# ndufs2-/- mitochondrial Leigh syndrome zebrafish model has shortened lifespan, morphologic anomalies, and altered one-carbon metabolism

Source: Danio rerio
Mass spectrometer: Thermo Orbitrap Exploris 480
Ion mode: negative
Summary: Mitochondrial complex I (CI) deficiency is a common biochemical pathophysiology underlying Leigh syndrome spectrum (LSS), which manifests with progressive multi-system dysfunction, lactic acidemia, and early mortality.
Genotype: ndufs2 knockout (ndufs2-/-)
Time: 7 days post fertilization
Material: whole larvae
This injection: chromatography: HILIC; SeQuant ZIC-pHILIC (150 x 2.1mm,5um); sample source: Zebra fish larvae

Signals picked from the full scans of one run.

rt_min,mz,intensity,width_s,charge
1.35,250.113,6.8e6,9,1
1.35,318.139,6.1e6,7,1
1.35,334.170,4.9e6,14,1
1.35,789.550,3.5e6,33,1
1.35,346.134,3.0e6,14,1
1.35,336.186,2.6e6,13,1
1.37,248.097,4.6e6,10,1
1.37,388.181,3.4e6,14,-
1.37,322.170,2.8e6,11,-
1.40,294.139,5.9e6,10,1
1.40,209.095,2.8e6,10,-
1.47,143.108,4.8e6,9,1
1.47,221.083,3.7e6,9,1
1.49,480.311,2.7e7,23,1
1.49,128.011,1.6e7,10,-
1.49,292.123,4.1e6,7,1
1.51,531.301,8.3e8,10,1
1.51,529.286,8.3e6,14,1
1.51,545.317,5.4e6,19,1
1.51,364.181,3.1e6,14,-
1.51,236.097,2.5e6,9,-
1.51,215.166,2.4e6,9,-
1.54,234.081,2.9e6,9,-
1.56,452.279,1.0e7,10,-
1.56,306.139,2.8e6,11,1
1.56,308.155,2.5e6,10,-
1.58,112.986,5.9e7,6,1
1.58,256.066,5.0e7,6,1
1.58,255.089,6.6e6,11,2
1.58,531.291,5.2e6,11,-
1.58,362.165,3.2e6,10,1
1.58,278.108,2.9e6,7,1
1.58,498.291,2.5e6,9,1
1.61,248.081,1.0e8,9,2
1.61,129.056,5.4e7,6,-
1.61,241.073,2.0e7,6,2
1.61,222.081,9.2e6,6,-
1.61,249.079,8.9e6,7,2
1.61,599.322,6.7e6,9,1
1.61,171.103,5.0e6,9,-
1.61,185.010,4.4e6,4,-
1.61,436.284,4.0e6,16,1
1.61,497.169,3.1e6,9,1
1.61,292.123,3.0e6,7,-
1.61,375.203,3.0e6,6,-
1.61,568.270,2.8e6,10,1
1.61,350.165,2.4e6,7,-
1.61,266.589,2.3e6,6,-
1.63,264.092,2.8e7,6,1
1.63,207.013,2.0e7,6,-
1.63,524.301,2.0e7,9,1
1.63,290.108,8.2e6,6,-
1.63,547.296,8.0e6,6,1
1.63,242.177,6.3e6,6,-
1.63,131.060,5.8e6,4,-
1.63,234.065,4.9e6,4,-
1.63,247.073,4.2e6,6,-
1.63,453.283,3.8e6,10,-
1.63,336.150,3.5e6,6,-
1.63,101.061,3.0e6,4,-
1.63,145.088,3.0e6,4,-
1.63,493.246,2.7e6,7,1
1.63,519.204,2.3e6,7,1
1.63,175.098,2.3e6,6,-
1.63,338.165,2.3e6,6,-
1.66,129.056,5.6e8,4,-
1.66,208.066,1.1e7,6,-
1.66,137.025,3.9e6,4,-
1.66,173.119,3.5e6,7,-
1.66,115.077,3.2e6,6,-
1.66,241.084,3.1e6,10,1
1.66,199.098,2.9e6,6,-
1.66,514.286,2.7e6,6,-
1.66,330.205,2.6e6,6,-
1.66,228.161,2.5e6,4,-
1.66,157.087,2.4e6,7,-
1.68,98.949,6.9e6,4,-
1.70,202.109,5.6e6,7,1
1.70,100.946,5.1e6,4,-
2.06,115.040,4.3e6,4,-
2.13,128.011,1.5e7,7,-
2.25,128.011,1.7e7,7,-
2.25,203.057,5.3e6,112,-
2.25,801.579,3.8e6,23,-
2.28,115.040,3.1e7,13,-
2.37,128.011,3.0e7,7,-
2.44,172.098,3.3e6,46,-
2.44,85.005,3.1e6,156,-
2.49,115.040,3.6e7,10,1
2.49,128.011,3.6e7,10,-
2.54,128.011,3.9e7,9,-
2.54,115.040,3.9e7,10,1
2.54,135.946,4.0e6,76,-
2.59,834.531,5.0e6,23,1
2.59,818.594,3.1e6,36,1
2.68,128.011,3.7e7,7,-
2.75,128.011,3.9e7,6,-
2.75,115.040,3.0e7,7,-
2.80,115.040,3.5e7,7,-
2.87,128.011,4.6e7,11,-
